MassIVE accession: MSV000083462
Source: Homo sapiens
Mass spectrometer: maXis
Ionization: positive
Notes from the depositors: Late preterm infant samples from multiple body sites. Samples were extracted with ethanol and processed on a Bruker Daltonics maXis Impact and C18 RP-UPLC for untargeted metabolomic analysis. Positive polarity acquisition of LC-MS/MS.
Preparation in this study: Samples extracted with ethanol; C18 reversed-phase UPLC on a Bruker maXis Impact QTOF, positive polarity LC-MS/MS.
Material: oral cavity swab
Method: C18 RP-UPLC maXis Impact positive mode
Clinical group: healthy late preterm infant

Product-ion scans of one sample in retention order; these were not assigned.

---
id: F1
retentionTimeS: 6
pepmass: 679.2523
Mz: [337.105,338.109,365.136,366.141,367.142]
i: [49.98,8.76,100.00,24.29,4.14]

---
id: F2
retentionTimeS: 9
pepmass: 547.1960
Mz: [233.079,337.105,338.108]
i: [16.80,100.00,21.91]

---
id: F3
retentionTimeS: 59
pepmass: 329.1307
Mz: [105.035,149.062,161.051,187.030,205.041,217.077,223.050]
i: [29.15,100.00,4.27,8.94,18.95,6.22,3.86]

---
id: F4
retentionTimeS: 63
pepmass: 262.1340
Mz: [105.037,143.110,163.006,181.044,199.070,217.079,262.138]
i: [100.00,47.13,41.42,50.48,39.99,67.11,89.06]

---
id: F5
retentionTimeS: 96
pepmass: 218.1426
Mz: [95.053,99.046,105.037,125.064,127.080,137.101,141.095,143.076,144.084,145.089,155.064,155.110,179.004,183.106,197.017,215.027]
i: [4.17,17.11,6.20,3.55,3.03,3.21,5.77,10.85,100.00,15.83,3.11,4.60,3.73,12.21,5.45,9.37]

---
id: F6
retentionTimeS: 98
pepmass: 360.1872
Mz: [105.036,106.039,163.078,164.081]
i: [78.56,4.21,100.00,10.21]

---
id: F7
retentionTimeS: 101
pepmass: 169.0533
Mz: [68.999,84.962,108.961,109.032,111.010,112.013,124.019,126.034,141.058,169.050]
i: [9.94,8.84,3.56,3.61,100.00,6.82,8.53,33.30,32.20,3.61]

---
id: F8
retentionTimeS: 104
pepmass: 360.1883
Mz: [105.036,106.040,140.051,149.068,163.079,164.084,181.053]
i: [99.46,6.14,3.86,4.62,100.00,9.03,17.31]

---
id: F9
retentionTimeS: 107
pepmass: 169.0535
Mz: [69.000,81.036,109.032,111.011,111.048,126.034,141.058]
i: [11.92,3.43,3.02,100.00,3.21,26.98,28.34]

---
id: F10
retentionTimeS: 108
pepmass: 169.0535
Mz: [69.000,81.034,96.024,111.011,112.013,124.019,126.034,141.058]
i: [13.66,4.12,3.14,100.00,3.51,4.56,23.25,27.91]

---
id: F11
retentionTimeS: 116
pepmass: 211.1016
Mz: [77.042,84.962,95.052,105.037,106.039,140.050,149.063,150.066]
i: [8.56,3.85,12.40,100.00,7.06,3.07,50.78,3.13]

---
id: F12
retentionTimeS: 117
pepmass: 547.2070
Mz: [233.085,337.112,338.117]
i: [14.69,100.00,21.30]

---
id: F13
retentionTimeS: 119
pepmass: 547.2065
Mz: [233.084,337.112,338.116,339.120]
i: [13.39,100.00,19.85,3.49]

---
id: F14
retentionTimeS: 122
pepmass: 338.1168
Mz: [105.038,149.065,197.018,215.024,338.116]
i: [100.00,18.51,18.04,38.18,83.62]

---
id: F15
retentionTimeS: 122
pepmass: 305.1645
Mz: [105.038,122.041,123.046,137.064,138.066,147.048,150.990,181.067,241.095,285.071,305.165]
i: [1.36,4.38,1.32,43.55,1.96,2.18,1.50,3.06,2.13,1.48,100.00]

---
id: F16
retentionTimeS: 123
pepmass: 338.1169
Mz: [105.034,163.081,191.030,197.017,215.029,338.115]
i: [47.79,22.16,23.02,37.01,65.58,100.00]

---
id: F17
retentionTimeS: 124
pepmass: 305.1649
Mz: [105.037,122.041,137.063,138.067,147.047,149.064,150.993,153.073,181.070,193.072,198.074,209.063,213.096,241.091,305.164]
i: [3.54,3.87,29.71,5.48,1.14,1.59,1.60,2.35,1.25,1.17,1.09,1.09,1.98,1.48,100.00]

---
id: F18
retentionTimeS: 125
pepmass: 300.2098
Mz: [89.064,105.037,122.041,133.089,137.064,138.067,197.017,215.027]
i: [22.94,8.69,10.58,20.03,100.00,6.20,6.68,4.67]

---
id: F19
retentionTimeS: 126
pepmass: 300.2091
Mz: [89.063,105.035,122.041,133.090,137.063,147.058,177.116,181.067,213.096]
i: [16.15,8.33,5.16,12.47,100.00,3.88,3.99,5.57,7.61]

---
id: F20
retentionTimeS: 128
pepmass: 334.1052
Mz: [105.036,149.064,150.068]
i: [23.82,100.00,11.86]

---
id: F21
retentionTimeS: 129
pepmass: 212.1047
Mz: [77.041,95.052,105.037,106.040,149.064,150.067]
i: [4.96,16.50,100.00,5.69,55.42,9.27]

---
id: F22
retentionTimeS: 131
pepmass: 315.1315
Mz: [105.037,106.040,149.064,150.068]
i: [35.13,3.30,100.00,10.53]

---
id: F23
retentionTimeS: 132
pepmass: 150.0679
Mz: [77.042,95.052,105.039,106.038,106.051]
i: [18.55,33.64,100.00,6.99,6.41]

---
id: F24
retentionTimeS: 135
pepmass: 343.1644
Mz: [105.037,106.040,125.063,139.042,153.059,154.067,163.080,164.083,170.066,185.087]
i: [100.00,8.72,5.99,3.60,29.59,11.60,99.61,9.91,3.90,39.70]

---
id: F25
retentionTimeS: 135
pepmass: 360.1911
Mz: [105.037,106.040,151.044,163.080,164.084,181.056,182.057,197.016,197.087]
i: [65.43,5.55,6.43,100.00,15.83,15.19,3.61,3.03,9.00]

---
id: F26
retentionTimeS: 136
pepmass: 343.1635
Mz: [105.037,106.041,125.062,149.064,153.060,154.068,163.081,164.084,185.087,215.029]
i: [100.00,4.81,6.38,3.55,17.11,11.57,96.48,9.30,19.68,3.86]

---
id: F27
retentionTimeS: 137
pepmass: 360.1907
Mz: [105.037,106.040,123.047,140.048,149.065,151.045,153.060,163.080,164.085,179.076,181.055,182.056,197.018,197.087]
i: [66.06,5.71,3.58,3.17,5.11,9.67,3.91,100.00,8.76,3.39,58.25,3.60,3.39,6.80]

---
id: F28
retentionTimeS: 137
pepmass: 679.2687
Mz: [337.115,338.117,365.147,366.150]
i: [48.73,8.42,100.00,19.31]

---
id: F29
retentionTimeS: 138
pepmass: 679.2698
Mz: [337.115,338.117,365.147,366.150,367.151]
i: [57.71,10.16,100.00,23.62,3.38]

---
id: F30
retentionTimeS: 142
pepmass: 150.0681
Mz: [77.042,95.052,105.038,106.041]
i: [24.79,24.82,100.00,10.50]

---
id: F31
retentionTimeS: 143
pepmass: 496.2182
Mz: [125.062,153.059,154.069,170.063,185.087,186.089,197.015,261.119,263.102,281.110,283.165,337.121]
i: [4.52,25.17,9.04,8.00,100.00,10.00,3.29,4.67,3.47,3.47,4.40,6.80]

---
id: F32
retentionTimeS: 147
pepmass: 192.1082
Mz: [79.057,81.072,95.090,97.069,105.048,106.070,107.052,107.077,108.085,131.005,132.084,134.064,135.048,149.087,150.096,151.101,174.096,192.108]
i: [7.03,4.63,6.87,19.15,3.47,6.91,12.73,14.27,18.95,3.23,6.20,34.50,13.85,25.88,53.81,4.96,5.62,100.00]

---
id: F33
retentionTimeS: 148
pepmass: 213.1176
Mz: [77.043,95.053,105.037,106.041,107.053,123.050,149.065,150.068,167.077]
i: [7.93,13.20,100.00,10.48,6.12,4.36,42.50,5.39,4.91]

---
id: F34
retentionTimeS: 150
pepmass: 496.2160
Mz: [97.033,115.043,133.055,153.060,154.067,167.078,170.064,185.087,186.089,193.060,194.065,197.090,209.088,227.100,251.135,263.100,267.065,267.128,267.167,277.071,281.112,285.076,315.072,337.114]
i: [3.35,6.08,4.63,22.53,10.58,5.58,7.36,100.00,13.35,3.31,10.75,7.60,8.27,8.18,51.90,4.71,3.68,14.84,3.27,3.23,7.32,6.16,3.51,3.39]

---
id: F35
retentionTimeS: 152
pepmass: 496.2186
Mz: [115.043,133.054,149.066,153.060,154.068,170.064,185.088,186.088,193.058,194.065,195.072,197.087,209.073,215.027,227.101,251.106,251.134,263.098,267.127,267.166,281.145,283.164,285.077,337.117]
i: [8.56,8.37,6.23,15.99,7.50,5.29,100.00,10.77,6.05,8.88,5.42,11.21,5.67,7.06,6.36,7.50,17.32,4.79,9.32,10.52,7.12,9.19,6.11,6.99]

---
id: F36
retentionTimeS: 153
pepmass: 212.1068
Mz: [77.042,95.053,105.038,106.040,135.084,149.065,150.065,185.074]
i: [6.88,13.59,100.00,9.63,3.21,44.90,5.72,6.13]

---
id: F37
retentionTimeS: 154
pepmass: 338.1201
Mz: [105.034,151.040,197.023,215.032,291.113,338.121]
i: [22.52,28.29,29.68,51.66,21.43,100.00]

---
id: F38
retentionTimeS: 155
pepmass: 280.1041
Mz: [92.053,93.058,95.065,108.049,109.052,110.064,122.076,123.084,124.092,125.077,125.094,156.017,157.021,186.040,204.051,205.054,213.122,214.125]
i: [33.40,3.70,4.70,60.01,5.19,6.39,8.13,3.22,100.00,3.99,8.28,47.75,4.04,12.76,62.74,5.95,20.62,3.29]

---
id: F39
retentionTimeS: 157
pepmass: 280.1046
Mz: [92.053,93.058,95.065,108.049,109.052,110.064,122.076,123.083,124.092,125.077,125.094,156.018,157.020,186.040,204.052,205.054,213.122,214.125]
i: [36.65,4.43,4.77,59.72,4.29,6.27,8.28,3.56,100.00,3.84,8.08,46.53,4.05,13.15,59.23,5.32,18.80,3.19]

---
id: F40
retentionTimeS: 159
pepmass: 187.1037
Mz: [67.059,79.058,81.074,93.074,95.054,95.090,96.090,97.068,103.062,105.051,105.074,106.073,107.053,115.982,117.072,123.085,124.089,125.065,151.082,155.094]
i: [13.82,34.96,31.18,13.89,12.02,100.00,9.27,3.34,3.05,10.30,37.38,3.38,5.99,3.02,3.20,76.56,4.38,5.00,5.26,3.05]
